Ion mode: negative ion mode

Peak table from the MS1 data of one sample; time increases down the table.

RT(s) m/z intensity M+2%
27 219.830 1.0e1 -
27 116.928 9.1e0 -
27 237.870 5.1e0 -
27 450.781 5.1e0 -
28 174.862 6.1e0 -
28 254.799 4.1e0 -
29 142.897 1.7e1 -
29 145.899 1.6e1 -
29 678.599 5.1e0 -
29 600.661 4.1e0 -
30 148.904 1.1e1 -
30 319.756 5.6e0 -
31 137.008 1.5e1 -
31 240.868 1.1e1 -
31 178.885 7.8e0 -
31 189.886 6.1e0 -
31 446.689 5.1e0 -
32 140.902 1.7e1 -
32 511.597 4.9e0 -
33 122.969 2.4e1 -
33 616.649 7.1e0 -
33 103.924 6.2e0 -
33 455.763 3.0e0 -
34 163.889 1.2e1 -
35 300.787 2.0e1 -
35 303.783 1.7e1 -
35 184.890 1.2e1 -
35 136.892 5.1e0 -
36 306.791 2.0e1 -
38 142.893 1.8e1 -
59 391.915 1.8e1 -
60 629.982 2.1e1 -
60 388.920 2.0e1 -
60 450.920 1.7e1 -
63 614.967 1.7e1 -
64 755.863 1.6e1 -
65 491.832 2.5e1 -
65 259.898 2.4e1 -
65 561.924 2.1e1 -
65 284.906 1.8e1 -
65 318.897 1.8e1 -
65 148.899 1.3e1 -
66 361.992 1.9e1 -
66 143.898 1.8e1 -
66 246.858 1.6e1 -
67 254.892 2.5e1 -
67 753.855 1.7e1 -
67 116.927 9.1e0 -
68 488.826 2.5e1 -
68 398.793 2.4e1 -
68 346.938 2.2e1 -
68 140.899 1.8e1 -
68 144.943 1.1e1 -
69 490.831 1.9e1 -
69 332.822 1.2e1 -
70 604.775 7.1e0 -
71 563.915 2.4e1 -
71 112.987 2.0e1 -
71 489.837 1.4e1 -
72 175.022 2.5e1 -
72 137.010 1.4e1 -
72 239.860 7.2e0 -
73 304.791 1.5e1 -
75 306.789 1.2e1 -
76 418.878 1.4e1 -
78 259.017 2.1e1 -
78 577.926 1.1e1 -
81 376.804 1.8e1 -
81 417.996 1.7e1 -
81 530.949 1.4e1 -
83 202.943 1.8e1 -
84 146.900 2.2e1 -
84 155.953 1.0e1 -
84 348.838 9.7e0 -
87 144.895 1.8e1 -
88 802.033 1.9e1 -
88 418.807 1.8e1 -
88 417.808 1.5e1 -
89 440.955 2.5e1 -
89 274.915 1.8e1 -
90 546.831 2.3e1 -
90 552.843 1.9e1 -
90 334.891 1.8e1 -
90 154.998 1.4e1 -
91 550.838 2.0e1 -
92 1610.980 2.5e1 -
92 578.952 2.3e1 -
93 979.001 2.0e1 -
94 454.043 2.0e1 -
95 495.968 2.5e1 -
95 582.934 2.4e1 -
95 483.975 2.0e1 -
96 1060.059 2.1e1 -
97 488.958 2.4e1 -
97 248.848 2.0e1 -
97 637.852 1.5e1 -
99 262.897 2.1e1 -
99 144.896 1.9e1 -
99 137.009 1.4e1 -
99 246.857 1.2e1 -
